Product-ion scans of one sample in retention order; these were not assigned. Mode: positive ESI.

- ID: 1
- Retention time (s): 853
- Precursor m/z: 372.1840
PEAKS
56.0548/0.119
72.0799/0.077
73.0477/0.645
74.0560/0.117
84.0860/0.083
99.0542/0.090
180.0838/0.197
191.0050/0.062
191.9980/0.188
195.0893/0.126
198.0891/0.127
206.0226/0.130
207.9938/0.098
215.1127/0.066
222.1194/0.067
222.9326/0.169
223.0880/0.068
223.9331/0.254
224.1115/0.135
225.0717/0.136
228.1095/0.137
249.9891/0.572
250.9695/0.501
251.9686/0.840
266.0203/0.517
266.9986/0.682
267.9985/0.996
268.0163/0.349
281.0483/0.190
282.0547/0.665
286.0130/0.115
312.1615/0.200
354.0916/0.383
355.0882/0.171
356.0704/1.000
372.1823/0.698
END

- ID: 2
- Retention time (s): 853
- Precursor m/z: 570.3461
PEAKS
70.0692/0.062
86.0979/0.077
116.0693/0.053
128.0722/0.427
183.1052/0.045
185.1236/0.168
211.1476/0.072
213.1104/0.048
213.1173/0.072
215.1416/0.181
225.1225/0.049
241.1116/0.077
241.1401/0.154
241.1587/0.269
269.1381/0.284
269.1582/0.189
276.1464/0.110
286.1007/0.056
310.1240/0.116
328.1675/0.030
328.1918/0.060
340.1624/0.076
340.1836/1.000
342.1743/0.122
356.1668/0.047
375.1494/0.064
427.2392/0.102
438.1530/0.138
453.2591/0.351
453.2895/0.105
466.1327/0.071
490.1642/0.146
524.1664/0.075
534.1669/0.114
552.2563/0.252
570.3502/0.410
END

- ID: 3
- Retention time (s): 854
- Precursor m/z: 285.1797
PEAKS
55.0574/0.048
70.0658/0.841
72.0825/0.345
77.0373/0.050
84.0835/0.099
95.0828/0.042
114.0893/0.046
114.0947/0.038
126.0586/0.064
144.1007/1.000
153.0613/0.071
165.0690/0.055
168.0771/0.074
185.0699/0.146
267.0940/0.140
END

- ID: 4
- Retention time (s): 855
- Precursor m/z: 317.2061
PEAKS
67.0582/0.018
69.0703/0.105
70.0701/0.054
84.0842/0.043
86.0979/0.554
91.0517/0.021
112.1084/0.023
112.1212/0.031
119.0836/0.016
125.0921/0.065
130.0640/0.033
131.0656/0.025
132.1003/0.108
147.0626/0.018
157.0768/0.018
158.0804/0.045
158.1165/1.000
167.0737/0.028
170.0813/0.028
176.0861/0.048
184.1150/0.020
186.1121/0.069
189.1003/0.040
200.1089/0.026
221.1614/0.021
229.1381/0.044
271.0866/0.012
271.1180/0.048
299.1516/0.025
299.1590/0.150
END

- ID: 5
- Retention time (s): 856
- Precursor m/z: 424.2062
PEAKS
72.0873/0.049
84.0796/0.071
86.0973/0.036
91.0598/0.019
95.0490/0.038
120.0844/0.021
122.0675/0.021
125.0669/0.022
136.0757/0.102
150.0478/0.071
152.0338/1.000
154.0949/0.096
178.0551/0.129
181.0914/0.026
196.0544/0.299
196.0732/0.081
211.1344/0.113
212.0900/0.367
221.9680/0.058
230.0918/0.118
243.0703/0.091
267.0943/0.127
279.1694/0.097
325.1682/0.260
325.1819/0.454
360.0893/0.276
406.2166/0.313
406.2533/0.547
END

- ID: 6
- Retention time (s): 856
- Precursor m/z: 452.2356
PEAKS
55.0226/0.026
117.0755/0.038
123.0455/0.039
142.0446/0.125
152.0685/0.345
165.0726/0.135
186.0874/0.191
191.1064/0.194
209.0984/0.152
214.1224/0.102
220.0954/0.156
238.0887/0.081
238.1166/0.432
246.1095/0.055
257.0911/0.168
260.1425/0.226
263.1569/0.057
277.1558/0.583
293.1014/0.120
293.1356/0.300
293.1611/0.240
295.1242/0.421
298.1205/0.060
318.1505/0.250
321.1404/0.439
327.1137/0.253
339.1371/0.129
339.1596/1.000
364.1134/0.067
365.1132/0.201
406.2055/0.318
434.1695/0.073
434.2333/0.839
END

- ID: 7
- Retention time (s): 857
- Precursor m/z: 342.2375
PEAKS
70.0681/0.270
86.0977/1.000
116.0717/0.650
128.0628/0.024
153.9870/0.093
155.0704/0.035
167.0604/0.028
169.1019/0.042
171.1879/0.056
176.0721/0.019
182.0841/0.029
199.1781/0.898
207.0966/0.031
211.0872/0.041
211.1102/0.031
225.0675/0.064
227.1747/0.247
229.1481/0.086
229.1598/0.016
240.0685/0.022
268.1009/0.023
279.1269/0.036
296.1317/0.049
324.1177/0.038
324.1545/0.026
342.2343/0.026
END

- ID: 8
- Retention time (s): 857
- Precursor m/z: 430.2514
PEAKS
72.0825/0.286
74.0618/0.161
86.0985/0.260
99.0440/0.056
132.1000/0.301
136.0688/0.131
152.1059/0.092
170.1163/0.586
171.0818/0.245
186.1061/0.102
196.0880/0.105
198.1050/0.105
200.1322/0.106
205.0515/0.214
233.1466/1.000
236.1346/0.173
236.1747/0.230
237.1626/0.231
246.0729/0.235
261.1187/0.181
271.1063/0.123
281.1453/0.251
283.1460/0.252
284.0301/0.252
287.1604/0.190
297.1453/0.258
297.1733/0.065
325.1360/0.135
327.0959/0.271
343.1684/0.208
366.1373/0.143
384.2226/0.220
394.2248/0.520
412.1733/0.532
412.2397/0.304
430.2466/0.932
END

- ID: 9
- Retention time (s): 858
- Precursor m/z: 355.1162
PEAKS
70.0641/0.128
73.0449/0.131
134.0842/0.044
148.1162/0.047
153.0578/0.189
161.1059/0.146
163.0972/0.147
165.0639/0.197
169.0757/0.199
171.0827/0.150
181.0648/0.051
181.0952/0.154
183.1196/0.414
186.1302/0.156
189.1477/0.316
197.0616/0.483
210.1042/0.222
222.1154/0.656
247.0547/0.240
250.9663/0.182
251.1206/0.182
265.1216/0.685
266.9917/1.000
283.1342/0.258
288.2376/0.065
289.2335/0.521
309.0947/0.067
309.1183/0.336
319.2402/0.342
319.2578/0.068
323.0781/0.137
327.1317/0.069
327.1444/0.138
355.1111/0.252
355.1210/0.324
END

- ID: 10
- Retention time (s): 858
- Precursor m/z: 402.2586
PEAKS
72.0831/0.545
86.0980/1.000
107.0498/0.183
138.0498/0.156
144.1058/0.372
149.0580/0.108
162.0558/0.226
162.0819/0.169
162.0935/0.113
167.0832/0.114
169.1720/0.173
171.1529/0.058
233.1137/0.135
267.0805/0.145
310.1153/0.078
342.1038/0.164
345.1318/0.247
361.0653/0.547
END

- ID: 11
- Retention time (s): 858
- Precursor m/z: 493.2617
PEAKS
72.0795/0.046
84.0757/0.012
84.0822/0.025
86.0989/0.094
96.0478/0.026
120.0819/0.052
130.0882/0.108
164.0680/0.104
177.0572/0.081
178.0825/0.054
200.1157/0.029
208.1002/0.078
215.0932/0.040
215.1108/0.168
221.1292/0.090
225.0738/0.040
241.0941/0.021
263.1317/0.066
265.1475/0.099
279.1729/0.090
297.1125/0.023
328.1828/0.024
346.1433/0.100
355.1493/0.051
365.2050/0.077
448.2693/0.057
475.1921/0.059
493.2622/1.000
END

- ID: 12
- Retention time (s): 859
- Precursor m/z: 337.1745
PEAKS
69.0741/0.289
70.0670/0.042
98.0937/0.049
98.1028/0.098
144.0938/0.328
144.1053/0.861
145.0721/0.120
145.1035/0.060
151.0443/0.122
162.0934/0.126
165.0626/0.319
169.0747/0.065
179.0838/0.066
184.1091/0.135
187.1095/0.204
188.0992/0.068
191.1151/0.206
193.1074/0.138
207.0753/0.536
213.1223/0.217
219.1030/0.147
225.0896/0.074
235.0926/0.228
273.0943/0.164
319.1538/0.709
319.1770/0.709
337.1711/1.000
END

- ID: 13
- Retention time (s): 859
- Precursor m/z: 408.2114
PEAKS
70.0659/0.022
81.0336/0.070
86.0942/0.024
86.0995/0.144
103.0590/0.052
120.0808/1.000
128.1003/0.117
138.0945/0.091
149.0226/0.032
167.0740/0.133
249.1463/0.163
250.1151/0.122
253.1148/0.041
253.1306/0.123
254.0452/0.041
270.1103/0.170
278.1263/0.129
290.1142/0.044
322.1166/0.185
344.1086/0.359
344.1414/0.048
346.1786/0.144
364.1833/0.049
390.1749/0.204
390.2181/0.051
408.2141/0.415
END

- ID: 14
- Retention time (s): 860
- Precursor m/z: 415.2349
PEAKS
70.0703/0.402
71.0695/0.081
72.0866/0.306
84.0854/0.132
86.0988/1.000
95.0153/0.047
118.0901/0.156
120.0790/0.105
132.1036/0.110
143.1171/0.517
144.0816/0.948
144.0970/0.259
145.1036/0.058
147.0472/0.466
171.0910/0.812
176.0749/0.191
182.0638/0.777
199.0934/0.271
211.0560/0.453
215.1385/0.211
227.1248/0.072
239.0408/0.223
244.0956/0.150
245.1794/0.150
251.0613/0.304
256.1533/0.538
265.1237/0.156
268.0754/0.393
270.1509/0.237
270.1718/0.079
284.1564/0.566
333.0828/0.175
369.1916/0.369
END

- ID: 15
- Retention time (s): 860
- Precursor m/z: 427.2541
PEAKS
70.0683/0.114
72.0816/0.154
86.0983/0.483
87.1040/0.042
99.0442/0.135
116.0683/0.146
152.0346/0.223
184.1360/0.123
185.1316/0.400
203.1326/1.000
212.1233/0.725
212.1732/0.132
222.1173/0.270
225.1649/0.611
233.1309/0.276
295.1550/0.078
317.0979/0.081
320.0475/0.081
320.1750/0.324
339.1656/0.167
409.1242/0.641
END

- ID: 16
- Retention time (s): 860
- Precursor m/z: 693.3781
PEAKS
70.0653/0.023
136.0755/0.033
187.1455/0.042
213.1127/0.012
215.1355/0.016
219.1355/0.028
233.1287/0.077
261.1097/0.043
261.1293/0.028
265.1076/0.022
318.1336/0.019
332.1906/0.034
344.1523/0.071
344.1715/0.017
362.1661/0.188
402.1181/0.011
415.2500/0.022
429.2383/0.022
429.2681/0.011
431.1884/0.028
431.2441/0.022
433.2774/0.011
439.2332/0.017
447.2329/0.034
447.2652/0.036
449.2049/0.023
457.2341/0.017
475.2468/0.078
534.2987/0.025
544.2630/0.037
544.2978/0.012
562.2784/0.069
675.3020/0.041
675.3555/0.028
675.3975/0.021
693.3795/1.000
END

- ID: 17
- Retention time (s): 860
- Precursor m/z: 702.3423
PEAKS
120.0814/0.039
199.0665/0.149
203.0839/0.200
217.1345/0.156
221.1057/0.157
245.1272/0.386
350.1679/0.395
365.1245/0.269
454.1808/0.150
460.2320/0.113
464.2301/0.152
474.2096/0.077
478.2124/1.000
556.2869/0.249
556.3102/0.249
573.2502/0.253
684.2463/0.828
684.3062/0.736
684.3616/0.276
END

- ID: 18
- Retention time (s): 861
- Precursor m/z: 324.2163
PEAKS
72.0823/0.020
79.0583/0.017
94.0643/0.047
109.0618/0.010
113.0564/0.010
122.0592/0.112
128.0572/0.022
135.0695/0.107
136.0718/0.135
149.0214/0.059
171.1095/0.051
178.1211/0.077
179.1283/0.078
180.1364/0.052
189.1178/0.027
190.1203/0.173
190.8431/0.053
192.1366/0.107
193.0575/0.040
204.1330/0.028
207.0753/0.028
223.0206/0.058
232.0967/0.044
244.2102/0.060
246.1925/0.061
270.1892/0.032
279.0856/0.032
279.1021/0.032
288.1948/0.417
306.2043/1.000
324.2144/0.539
END

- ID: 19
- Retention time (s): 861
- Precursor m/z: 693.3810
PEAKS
136.0812/0.008
187.1501/0.015
215.1427/0.005
233.1275/0.061
256.0975/0.023
261.1135/0.012
261.1258/0.067
344.1598/0.007
362.1725/0.114
362.1929/0.021
392.1972/0.007
394.1673/0.007
403.2452/0.029
457.2220/0.023
457.2462/0.008
544.2846/0.017
550.2570/0.017
562.2794/0.043
657.3683/0.009
675.2051/0.038
675.2380/0.019
675.3129/0.085
675.3536/0.009
693.3707/1.000
END

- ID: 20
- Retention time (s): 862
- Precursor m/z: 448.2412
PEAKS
70.0748/0.015
192.0948/0.007
203.0778/0.014
233.1244/0.015
238.0964/0.008
238.1099/0.012
252.1215/0.042
289.1068/0.026
305.1764/0.090
342.1716/0.009
351.1869/0.229
358.1476/0.010
404.2023/0.005
448.2369/1.000
END

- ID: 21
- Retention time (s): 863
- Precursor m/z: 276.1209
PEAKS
55.0608/0.179
72.9357/0.309
94.0644/0.117
121.0720/0.531
133.0476/0.278
135.0869/0.561
160.0828/0.153
162.0523/0.768
162.0647/0.307
180.9005/0.649
188.0808/0.331
188.1292/0.331
191.1122/1.000
233.1104/0.276
233.1233/0.552
END

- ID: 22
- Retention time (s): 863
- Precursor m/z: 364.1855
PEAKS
67.0597/0.220
81.0685/0.323
95.0510/0.262
108.0816/0.186
110.0669/0.188
122.0432/0.198
137.0514/0.157
137.0624/0.315
153.0254/0.111
164.1039/0.115
171.1021/0.469
178.9781/0.360
179.0664/0.480
181.0600/0.482
200.0603/0.253
250.9998/0.426
269.0155/0.147
273.1095/0.148
293.2048/0.614
346.2031/1.000
END

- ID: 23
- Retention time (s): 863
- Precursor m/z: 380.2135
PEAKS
86.0966/0.005
105.0673/0.029
120.0803/0.031
121.0809/0.019
136.0342/0.039
147.0805/0.020
168.0596/0.029
168.0723/0.015
168.0825/0.015
187.1462/0.023
194.0824/0.023
206.1290/0.024
221.1250/0.013
225.0611/0.017
237.1234/0.035
245.0887/0.018
247.1389/0.018
267.1335/0.393
288.2033/0.105
300.1707/0.029
307.1512/0.049
334.1796/0.031
335.2098/0.010
350.1155/0.063
362.1153/0.032
380.2139/1.000
END

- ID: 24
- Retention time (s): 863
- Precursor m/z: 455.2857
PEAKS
70.0676/0.407
86.0966/1.000
116.0722/0.163
166.0813/0.120
183.1477/0.878
195.0893/0.065
199.1908/0.474
211.1438/0.641
225.1580/0.105
227.1363/0.579
227.1625/0.105
227.1736/0.246
229.1501/0.546
245.1893/0.255
263.1465/0.076
312.2320/0.123
322.2123/0.042
324.2396/0.671
340.2230/0.344
437.1549/0.097
END

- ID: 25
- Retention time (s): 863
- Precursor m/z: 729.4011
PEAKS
86.1002/0.209
265.0834/0.366
332.1639/0.547
343.1826/0.278
418.2232/0.614
467.2285/0.972
502.2498/0.504
711.3164/1.000
END

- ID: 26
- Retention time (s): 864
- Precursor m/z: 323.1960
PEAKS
55.0580/0.195
68.0488/0.145
70.0683/0.049
72.0833/0.745
79.0532/0.208
83.0475/0.533
96.0466/1.000
98.0602/0.174
116.0680/0.819
144.0964/0.632
144.1133/0.140
146.1139/0.495
154.1246/0.544
163.0759/0.149
188.1137/0.160
192.1319/0.324
206.0975/0.336
227.0726/0.264
227.0885/0.264
263.1121/0.379
277.1478/0.146
305.1855/0.408
END

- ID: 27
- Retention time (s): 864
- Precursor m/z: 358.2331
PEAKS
55.0599/0.136
70.0668/0.189
72.0825/1.000
86.0973/0.340
96.0830/0.083
100.0773/0.198
112.0756/0.090
130.0725/0.064
132.0938/0.194
136.0383/0.132
152.0641/0.070
167.0676/0.036
194.0675/0.079
199.1440/0.537
204.9797/0.121
227.1366/0.276
231.1645/0.129
244.1014/0.176
245.1384/0.132
268.1354/0.185
294.1048/0.193
340.1408/0.104
340.2319/0.208
341.1228/0.104
END

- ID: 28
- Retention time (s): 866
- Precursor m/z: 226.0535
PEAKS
56.9687/0.105
67.0217/0.076
68.0504/0.038
69.0741/0.077
69.9885/0.039
77.0421/0.101
81.0335/0.021
94.0304/0.067
96.0013/0.385
96.0795/0.045
112.0397/0.171
115.0517/0.074
123.0821/0.128
136.0174/0.040
137.0286/0.311
141.0622/0.027
164.0189/0.030
165.0228/0.682
180.0968/0.434
181.0118/0.140
181.0263/0.047
182.0288/0.468
182.0777/0.094
183.0918/0.125
193.0222/0.703
195.9970/0.129
208.0070/0.133
210.0197/1.000
210.1275/0.034
211.0284/0.571
226.0519/0.400
END

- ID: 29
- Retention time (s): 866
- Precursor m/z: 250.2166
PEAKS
79.0569/0.017
92.0497/0.024
106.0637/0.185
107.0732/0.166
108.0823/0.020
118.0662/0.034
120.0782/0.097
120.0864/0.028
121.0862/0.049
131.0839/0.051
132.0840/0.051
134.0945/0.051
148.1082/0.054
161.1111/0.048
176.1481/0.038
204.1228/0.036
205.0878/0.045
220.1047/0.038
221.1151/0.038
232.1535/0.039
232.2042/1.000
END

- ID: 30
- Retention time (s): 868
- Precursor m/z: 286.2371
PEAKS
55.0554/0.069
55.0619/0.011
67.0558/0.098
69.0730/0.037
70.0669/0.069
79.0547/0.023
81.0705/0.047
81.0770/0.013
93.0699/0.029
95.0866/0.040
127.0992/0.017
137.0585/0.287
156.0773/0.019
179.0683/0.115
226.8728/0.045
240.1779/0.046
250.2150/0.382
268.2249/1.000
286.2354/0.928
END

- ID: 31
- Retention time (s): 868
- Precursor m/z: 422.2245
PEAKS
72.0819/0.059
72.0885/0.059
74.0239/0.040
81.0692/0.021
86.0996/0.086
120.0736/0.025
136.0795/0.054
137.0592/0.189
149.1149/0.056
168.1405/0.120
178.0452/0.215
223.1049/0.069
223.1196/0.138
229.1060/0.140
247.0890/0.109
248.1194/0.109
263.1443/0.075
263.1672/0.075
263.1809/0.075
272.1286/0.038
274.1087/0.038
291.1305/1.000
302.1386/0.080
308.1699/0.121
309.1282/0.081
309.1517/0.243
319.1826/0.185
319.2130/0.165
381.1292/0.180
404.2022/0.811
404.2245/0.507
404.2449/0.371
END

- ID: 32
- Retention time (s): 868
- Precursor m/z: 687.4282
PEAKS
55.0614/0.030
57.0370/0.091
73.0672/0.447
75.0455/0.104
131.0675/0.230
147.1016/1.000
203.1184/0.372
203.1310/0.057
207.0256/0.174
221.1377/0.239
342.0228/0.149
343.0180/0.372
364.1902/0.153
375.1494/0.312
401.1283/0.322
431.1050/0.251
624.3952/0.101
669.2139/0.884
670.3973/0.729
670.4184/0.625
END

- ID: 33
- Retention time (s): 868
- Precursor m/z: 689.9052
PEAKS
73.0660/0.328
147.1036/0.828
149.0770/0.267
181.0492/0.295
335.1632/0.551
447.2190/0.174
555.3089/0.387
611.3108/0.406
611.3370/0.271
635.3679/0.138
665.3895/0.424
672.2144/0.142
681.3738/0.286
681.3986/1.000
681.4391/0.714
END

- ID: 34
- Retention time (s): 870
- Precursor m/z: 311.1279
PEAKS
55.0541/0.029
70.0689/0.022
79.0539/0.035
105.0710/0.040
110.9750/0.055
126.0529/0.029
137.0534/0.015
145.0679/0.016
159.1148/0.016
166.0405/0.017
166.0798/0.134
167.0744/0.193
168.0770/0.488
169.0827/0.085
169.0995/0.085
171.0919/0.102
196.0748/0.383
197.0789/1.000
207.0286/0.094
210.0939/0.075
219.0926/0.039
221.0858/0.155
233.1018/0.060
265.1151/0.085
293.0737/0.134
296.1074/0.090
END

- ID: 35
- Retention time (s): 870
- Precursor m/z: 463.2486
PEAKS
179.0829/0.014
207.1119/0.037
219.1073/0.031
234.1210/0.032
253.1175/0.145
257.0616/0.025
320.1989/0.180
350.1765/0.044
366.2023/0.124
368.1884/0.030
445.1566/0.066
445.2236/0.082
463.2486/1.000
END

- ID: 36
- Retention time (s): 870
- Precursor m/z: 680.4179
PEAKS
84.0841/0.022
136.0749/0.037
204.0877/0.034
281.1571/0.026
295.1490/0.108
295.1659/0.027
295.1732/0.040
307.1500/0.041
309.1728/0.069
324.1290/0.057
392.2321/0.062
394.2358/1.000
412.1891/0.024
459.2280/0.050
477.2338/0.069
548.2195/0.073
565.3405/0.019
588.2841/0.143
662.2186/0.020
662.2930/0.040
662.3548/0.081
662.3984/0.081
680.4083/0.266
END

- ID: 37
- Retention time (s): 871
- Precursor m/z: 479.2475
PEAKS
86.0983/1.000
120.0826/0.508
130.0726/0.397
137.0484/0.271
142.0489/0.184
157.1317/0.097
162.1008/0.098
166.0848/0.174
176.0712/0.051
183.0761/0.235
187.0836/0.211
195.0569/0.054
216.0960/0.170
218.0683/0.114
237.1268/0.059
268.1578/0.253
271.0657/0.191
279.0864/0.258
279.1741/0.194
286.1793/0.457
304.1622/0.202
314.1795/0.548
314.2120/0.068
330.0833/0.211
366.1516/0.407
417.1402/0.079
420.1780/0.079
433.1982/0.161
436.1213/0.081
461.1546/0.746
461.1869/0.415
461.2278/0.166
END

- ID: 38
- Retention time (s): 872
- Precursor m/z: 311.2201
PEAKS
55.0566/0.073
57.0392/0.111
65.0385/0.118
70.0695/0.041
81.0692/0.044
81.0775/0.088
97.1032/0.096
125.1024/0.219
135.0919/0.228
164.1103/0.125
167.0748/0.664
168.0752/0.254
169.0761/0.191
174.0666/0.129
195.0894/0.615
196.0696/0.445
196.0831/0.206
197.0767/0.962
221.0911/0.073
235.1738/0.300
238.1275/0.227
247.1844/1.000
257.1658/0.235
265.1292/0.478
275.1662/0.365
275.1789/0.242
293.1195/0.251
293.1787/0.503
END

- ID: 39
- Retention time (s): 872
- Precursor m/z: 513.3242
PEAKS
70.0638/0.044
70.0698/0.315
84.0463/0.096
86.0951/0.097
116.0675/0.056
134.0924/0.091
144.1008/1.000
167.0604/0.101
188.0983/0.072
229.1527/0.809
245.1151/0.490
257.1873/0.209
263.1294/0.127
267.1366/0.064
271.1273/0.172
285.1782/0.595
495.1023/0.174
495.1761/0.116
495.2876/0.174
END

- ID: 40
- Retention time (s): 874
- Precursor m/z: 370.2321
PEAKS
70.0654/0.241
86.0949/0.053
86.0985/0.080
91.0572/0.027
98.0603/0.640
126.0526/0.377
130.0853/0.044
140.0709/0.045
143.0796/0.241
167.0712/0.025
173.1034/0.101
183.1501/0.208
197.0724/0.027
211.1411/1.000
222.0542/0.114
226.0530/0.115
249.0817/0.061
254.0880/0.031
309.0668/0.135
310.1127/0.034
352.1317/0.072
352.1503/0.072
END

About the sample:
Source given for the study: vinegar
Acquired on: Agilent 5977B,  TripleTOF5600
Material: commercial vinegar
Data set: Comprehensive Metabolomic Comparison of Five Cereal Vinegars Using Non-Targeted and Chemical Isotope Labeling LC-MS Analysis
Tags: GC-MS, LC-MS
Accession: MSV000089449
